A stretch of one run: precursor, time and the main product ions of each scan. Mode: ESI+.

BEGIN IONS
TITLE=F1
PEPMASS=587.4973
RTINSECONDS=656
93.0687 62
95.0790 64
107.0779 72
177.0226 64
191.0922 62
261.1449 71
277.2061 91
305.1646 152
309.2617 68
310.2853 68
333.2759 209
341.2582 101
365.1402 71
366.1312 65
585.4413 97
585.4830 146
585.5256 96
587.4989 999
END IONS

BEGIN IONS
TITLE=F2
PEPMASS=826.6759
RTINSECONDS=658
90.9668 40
101.0537 42
175.1291 57
218.9187 71
281.2545 85
283.2629 88
297.2771 51
307.2594 556
307.3057 56
308.2582 109
309.2768 999
310.2800 189
335.2904 49
441.3536 42
483.3836 62
803.5617 40
823.6445 64
826.6692 144
END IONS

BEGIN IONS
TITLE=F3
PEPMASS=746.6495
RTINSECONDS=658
157.1214 31
309.2758 999
310.2793 187
311.2867 55
380.2435 52
438.2865 46
438.7892 32
447.2909 53
467.3073 76
467.8103 35
496.3292 46
505.3287 38
583.3939 33
621.4221 43
679.4584 45
737.5001 30
744.8395 165
746.6494 34
END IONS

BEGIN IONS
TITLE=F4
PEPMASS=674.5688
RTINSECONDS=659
132.0967 122
283.2606 999
284.2628 104
337.1042 136
365.1332 214
396.3456 71
418.3276 105
419.3291 36
674.5658 198
END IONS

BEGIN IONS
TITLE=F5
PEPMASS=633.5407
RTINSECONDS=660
247.2373 22
248.2494 7
283.2598 177
284.2622 29
319.2208 7
321.2426 7
323.2532 318
324.2582 80
325.2145 6
325.2621 16
333.2761 32
337.0966 10
347.2249 14
355.2562 8
629.7633 12
630.5411 16
631.5209 15
633.5409 999
END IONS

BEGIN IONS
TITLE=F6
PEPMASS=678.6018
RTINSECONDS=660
86.0901 34
132.0975 172
283.2615 516
284.2642 95
337.1026 410
338.1056 96
350.3433 21
365.1334 999
366.1362 194
367.1382 21
396.3470 84
397.3501 25
675.5689 42
676.5590 20
END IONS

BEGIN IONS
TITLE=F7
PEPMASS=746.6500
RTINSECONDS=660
233.1761 32
309.2764 999
310.2822 166
311.2901 97
331.2066 35
380.2466 49
438.2896 38
438.7890 41
447.2941 42
467.3038 33
467.8109 45
496.3253 56
496.8278 49
505.3274 35
554.3738 35
679.4559 66
744.8400 151
746.6501 68
END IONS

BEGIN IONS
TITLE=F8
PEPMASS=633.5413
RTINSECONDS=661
137.0904 9
149.1290 11
247.2437 14
248.2401 10
283.2609 260
284.2640 39
323.2535 441
324.2560 72
325.2552 20
333.2749 23
563.4583 9
631.5239 22
633.5405 999
END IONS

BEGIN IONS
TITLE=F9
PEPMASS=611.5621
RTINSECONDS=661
95.0808 128
107.0793 84
111.1126 150
121.0974 209
135.1137 213
149.1289 197
153.1224 113
163.1451 129
165.1595 112
167.1416 112
177.1600 140
247.2401 736
248.2435 250
265.2492 999
266.2529 201
283.2624 107
311.2921 525
312.2957 170
END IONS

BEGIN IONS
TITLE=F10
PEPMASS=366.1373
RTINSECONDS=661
145.0950 226
163.0713 268
185.1602 268
207.1185 241
233.0307 268
243.0963 539
301.1191 245
333.3032 317
366.1365 999
END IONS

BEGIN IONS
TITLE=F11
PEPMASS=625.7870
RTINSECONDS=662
117.0861 229
157.1177 208
175.1288 170
186.1196 223
233.1712 203
244.1614 115
247.2394 126
265.2494 465
283.2603 480
291.2150 126
311.2912 999
312.2974 141
389.2483 158
447.2902 368
505.3305 277
563.3707 288
621.4157 205
623.5169 192
END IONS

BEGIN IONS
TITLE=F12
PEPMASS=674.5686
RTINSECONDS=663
132.0992 157
265.2484 23
283.2613 999
284.2654 152
337.1035 71
350.3380 29
365.1363 215
393.2937 44
396.3478 80
418.3281 216
419.3302 55
561.4901 25
674.5680 334
END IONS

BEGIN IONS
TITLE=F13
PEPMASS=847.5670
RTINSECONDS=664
337.1029 999
338.1046 214
339.1066 23
533.4521 418
534.4560 156
535.4562 28
845.6740 23
END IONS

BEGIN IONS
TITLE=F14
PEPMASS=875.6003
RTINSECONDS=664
117.0881 31
226.9474 23
309.2776 20
337.1023 228
338.1061 42
365.1349 999
366.1365 278
367.1416 48
533.4506 182
534.4577 69
561.4830 73
562.4891 34
END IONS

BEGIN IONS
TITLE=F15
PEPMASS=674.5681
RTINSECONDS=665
132.1000 56
265.2441 20
283.2612 999
284.2634 142
337.0991 92
365.1341 238
393.2910 32
396.3474 87
418.3247 215
419.3295 39
533.4448 30
561.4910 25
674.5674 386
END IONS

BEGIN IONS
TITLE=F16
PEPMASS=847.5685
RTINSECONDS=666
337.1027 999
338.1053 239
533.4520 448
534.4567 163
535.4625 31
664.6248 32
665.6239 33
682.6269 25
END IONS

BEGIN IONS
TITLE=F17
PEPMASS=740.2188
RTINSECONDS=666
87.0391 227
115.0693 202
117.0864 776
157.1173 420
175.1286 999
186.1174 199
215.1399 274
226.9473 198
233.1726 714
251.1837 205
291.2169 376
389.2490 266
447.2882 335
505.3306 443
533.4482 239
563.3793 199
621.4206 450
737.5004 225
END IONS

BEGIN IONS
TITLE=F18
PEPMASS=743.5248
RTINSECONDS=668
99.0783 147
117.0866 242
157.1178 254
175.1293 318
186.1204 250
233.1714 444
244.1660 169
291.2076 182
302.2048 173
309.2766 999
389.2496 220
447.2913 239
467.3043 157
505.3333 188
533.4506 316
621.4232 210
679.4554 240
737.4980 216
END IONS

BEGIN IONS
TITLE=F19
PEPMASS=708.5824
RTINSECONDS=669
135.1111 21
166.0816 26
195.1073 22
227.1916 29
255.1582 21
267.2619 22
283.2636 26
310.2795 40
311.2839 59
312.3040 33
365.1346 972
366.1372 250
367.1378 29
554.3750 64
641.5099 41
642.5132 22
705.5730 35
708.5804 999
END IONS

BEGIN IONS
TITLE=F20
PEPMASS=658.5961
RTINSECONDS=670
89.0560 28
115.0719 28
125.1287 25
150.1003 26
195.1204 44
223.1754 27
247.2365 31
283.2648 33
295.2291 45
309.2361 43
309.2766 999
310.2800 219
311.2881 283
312.2939 106
333.2668 37
482.3083 25
533.4549 142
655.5042 26
END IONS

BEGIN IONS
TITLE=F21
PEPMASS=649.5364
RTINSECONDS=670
132.0980 77
310.2805 45
311.2847 31
337.1022 999
338.1068 283
350.3364 43
351.3378 20
396.3426 28
629.0972 39
647.4557 32
647.5154 22
647.5487 32
649.5371 864
END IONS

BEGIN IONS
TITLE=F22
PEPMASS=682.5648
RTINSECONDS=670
132.0972 146
166.0787 49
298.2714 57
337.1043 514
338.1058 172
350.3377 39
351.3456 53
365.1339 918
366.1383 426
367.1374 83
396.3478 113
397.3444 48
398.3555 48
534.4443 68
615.4955 53
679.5732 92
680.5358 52
682.5651 999
END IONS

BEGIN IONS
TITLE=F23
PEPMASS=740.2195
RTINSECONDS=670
99.0764 432
117.0858 456
157.1201 676
175.1295 742
186.1203 389
226.9494 528
233.1726 999
291.2129 601
349.2701 295
389.2508 311
409.2636 426
438.2898 320
447.2916 630
505.3344 613
533.4478 380
563.3774 421
621.4149 668
737.4905 395
END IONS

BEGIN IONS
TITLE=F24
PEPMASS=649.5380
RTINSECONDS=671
123.1060 25
132.0995 62
177.1480 23
225.1054 32
226.1152 29
310.2874 46
311.2941 27
337.1028 616
338.1086 95
367.3774 31
377.2380 24
378.3462 25
496.8234 40
563.3752 24
629.4274 33
647.4593 40
647.5308 29
649.5357 999
END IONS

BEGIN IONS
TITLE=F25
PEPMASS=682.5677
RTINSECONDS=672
112.8445 34
120.0760 51
132.0967 143
133.0994 61
223.1270 34
298.2711 49
337.1030 340
338.1071 182
361.2314 51
365.1332 999
366.1372 471
367.1404 63
533.4421 41
615.5089 40
616.4982 40
679.4703 34
679.5693 40
682.5660 989
END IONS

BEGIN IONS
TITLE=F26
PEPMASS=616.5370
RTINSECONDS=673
82.0699 186
131.0688 119
133.0825 160
255.2340 191
277.2131 170
283.2627 185
305.2449 195
309.2753 389
311.2929 261
317.1801 165
333.2753 287
334.2798 135
345.2158 130
363.2565 194
597.4504 119
613.5151 545
614.5244 250
616.5372 999
END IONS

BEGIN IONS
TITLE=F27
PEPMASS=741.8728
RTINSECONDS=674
117.0861 412
157.1185 211
175.1288 999
215.1408 373
233.1719 525
244.1630 226
273.1854 243
291.2129 314
309.2787 219
407.3028 214
447.2950 414
505.3383 385
533.4496 752
534.4537 350
563.3846 260
621.4229 321
737.5024 303
739.5870 426
END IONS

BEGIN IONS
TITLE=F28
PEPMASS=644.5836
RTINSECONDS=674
115.0738 53
132.0965 103
165.1269 52
223.1307 52
282.2491 83
309.2309 52
309.2768 999
310.2808 234
311.2885 75
339.3173 76
387.2516 94
389.2495 111
496.3147 52
505.3291 56
583.8931 63
621.4025 65
641.5448 77
642.5447 178
END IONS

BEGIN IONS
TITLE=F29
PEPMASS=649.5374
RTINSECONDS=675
111.1156 30
139.0797 34
262.2434 27
310.2867 32
337.1020 999
338.1069 179
350.3434 34
380.2543 59
389.2532 30
496.3228 30
505.3461 30
563.3738 48
621.4114 27
646.5926 29
647.4331 39
647.5016 57
647.7737 48
649.5377 858
END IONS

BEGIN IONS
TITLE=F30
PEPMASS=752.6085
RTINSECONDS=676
125.0703 40
133.0834 54
149.0885 39
149.1423 42
202.0169 40
227.1970 97
236.1595 46
265.2564 57
309.2764 59
310.2764 67
311.2898 138
534.4543 72
563.5389 43
616.5370 49
713.9686 42
748.5870 41
750.5891 39
752.6066 999
END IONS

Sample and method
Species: Homo sapiens
Acquired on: maXis
Study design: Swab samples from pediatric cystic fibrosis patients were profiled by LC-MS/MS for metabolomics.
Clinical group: pediatric cystic fibrosis
Method: maXis LC-MS/MS
Title: Pediatric CF samples
Accession: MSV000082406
